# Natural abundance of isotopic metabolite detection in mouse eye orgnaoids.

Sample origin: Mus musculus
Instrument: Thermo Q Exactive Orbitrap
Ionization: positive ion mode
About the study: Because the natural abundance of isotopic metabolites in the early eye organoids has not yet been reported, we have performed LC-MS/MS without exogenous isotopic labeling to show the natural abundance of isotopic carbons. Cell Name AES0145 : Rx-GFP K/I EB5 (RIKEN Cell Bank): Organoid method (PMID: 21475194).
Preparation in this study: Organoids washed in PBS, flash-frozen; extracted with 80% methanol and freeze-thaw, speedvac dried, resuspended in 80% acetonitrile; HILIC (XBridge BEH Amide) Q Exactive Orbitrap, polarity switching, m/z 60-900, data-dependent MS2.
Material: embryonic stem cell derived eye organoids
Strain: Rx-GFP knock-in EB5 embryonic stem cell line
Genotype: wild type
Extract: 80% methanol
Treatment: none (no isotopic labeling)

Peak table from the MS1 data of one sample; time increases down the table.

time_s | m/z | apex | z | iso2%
464 | 114.0911 | 1.3e5 | - | -
464 | 236.1235 | 1.1e5 | - | -
464 | 131.1282 | 1.1e5 | - | -
464 | 123.0400 | 1.1e5 | - | -
466 | 438.2414 | 3.3e5 | 1 | -
466 | 185.1646 | 1.8e5 | - | -
466 | 348.1733 | 1.2e5 | - | -
466 | 82.0480 | 6.5e4 | - | -
467 | 192.0394 | 4.0e5 | - | -
467 | 241.0789 | 3.2e5 | - | -
467 | 257.0531 | 2.4e5 | - | -
467 | 219.0971 | 2.2e5 | - | -
467 | 432.2363 | 1.5e5 | - | -
467 | 361.1635 | 1.4e5 | - | -
467 | 170.0574 | 1.3e5 | - | -
467 | 285.1017 | 1.2e5 | - | -
467 | 179.1175 | 6.1e4 | - | -
469 | 156.0766 | 1.1e5 | - | -
469 | 118.0900 | 1.0e5 | - | -
469 | 129.0840 | 9.9e4 | - | -
469 | 125.1072 | 9.1e4 | - | -
469 | 96.0442 | 7.9e4 | - | -
469 | 260.2054 | 7.5e4 | - | -
469 | 183.1223 | 7.2e4 | - | -
469 | 215.1480 | 7.0e4 | - | -
470 | 92.0614 | 2.5e5 | - | -
470 | 160.0968 | 1.5e5 | - | -
470 | 218.1205 | 8.8e4 | - | -
472 | 132.0884 | 4.5e5 | - | -
472 | 203.0811 | 3.1e5 | - | -
472 | 126.0548 | 2.1e5 | - | -
472 | 192.0240 | 1.9e5 | - | -
472 | 80.0494 | 1.9e5 | - | -
472 | 132.1832 | 1.4e5 | - | -
472 | 132.0205 | 1.3e5 | - | -
472 | 115.0751 | 1.3e5 | - | -
472 | 158.0808 | 1.2e5 | - | -
472 | 126.0911 | 9.0e4 | - | -
472 | 239.1024 | 6.1e4 | - | -
474 | 69.0699 | 5.9e5 | - | -
474 | 260.0527 | 3.0e5 | - | -
474 | 244.0787 | 2.2e5 | - | -
474 | 82.0650 | 2.1e5 | - | -
474 | 87.0934 | 2.1e5 | - | -
474 | 253.2383 | 1.6e5 | - | -
474 | 227.2225 | 1.6e5 | - | -
474 | 147.1618 | 1.6e5 | - | -
474 | 371.2946 | 1.4e5 | - | -
474 | 180.1049 | 9.7e4 | - | -
474 | 132.2203 | 9.5e4 | - | -
474 | 204.1687 | 8.5e4 | - | -
475 | 130.0973 | 5.8e5 | - | -
475 | 414.2073 | 2.1e5 | - | -
475 | 132.1298 | 2.0e5 | - | -
475 | 159.1676 | 1.6e5 | - | -
475 | 192.0687 | 1.5e5 | - | -
475 | 138.0544 | 8.0e4 | - | -
475 | 88.1030 | 6.5e4 | - | -
477 | 434.2158 | 4.5e5 | 1 | -
477 | 131.0911 | 2.1e5 | - | -
477 | 228.0974 | 8.4e4 | - | -
477 | 199.1896 | 7.6e4 | - | -
479 | 150.0514 | 4.9e5 | - | -
479 | 137.1070 | 1.8e5 | - | -
479 | 127.1228 | 1.8e5 | - | -
479 | 160.1245 | 1.6e5 | - | -
479 | 188.0540 | 1.5e5 | - | -
479 | 131.1001 | 1.4e5 | - | -
479 | 127.0864 | 1.3e5 | - | -
479 | 174.0135 | 1.3e5 | - | -
479 | 343.1340 | 1.0e5 | - | -
479 | 124.0391 | 9.6e4 | - | -
479 | 432.1634 | 9.5e4 | - | -
479 | 130.0691 | 9.2e4 | - | -
479 | 160.1806 | 8.8e4 | - | -
479 | 202.1636 | 7.0e4 | - | -
480 | 175.1189 | 4.4e5 | - | -
480 | 237.0863 | 4.0e5 | - | -
480 | 216.2260 | 2.6e5 | - | -
480 | 92.0615 | 2.5e5 | - | -
480 | 333.0776 | 1.5e5 | - | -
480 | 363.1424 | 1.5e5 | - | -
480 | 303.1213 | 1.4e5 | - | -
480 | 145.1519 | 1.4e5 | - | -
480 | 130.1421 | 1.3e5 | - | -
480 | 260.2432 | 1.2e5 | - | -
480 | 200.1931 | 1.1e5 | - | -
480 | 142.1239 | 1.0e5 | - | -
480 | 154.1588 | 9.6e4 | - | -
480 | 211.0686 | 9.5e4 | - | -
480 | 185.0458 | 8.2e4 | - | -
480 | 173.1469 | 6.4e4 | - | -
482 | 201.9835 | 3.9e5 | - | -
482 | 243.0373 | 1.8e5 | - | -
482 | 215.1387 | 1.7e5 | - | -
482 | 227.0633 | 1.3e5 | - | -
482 | 227.0426 | 1.2e5 | - | -
482 | 213.2063 | 9.8e4 | - | -
482 | 198.1327 | 8.6e4 | - | -
483 | 84.0807 | 6.3e5 | - | -
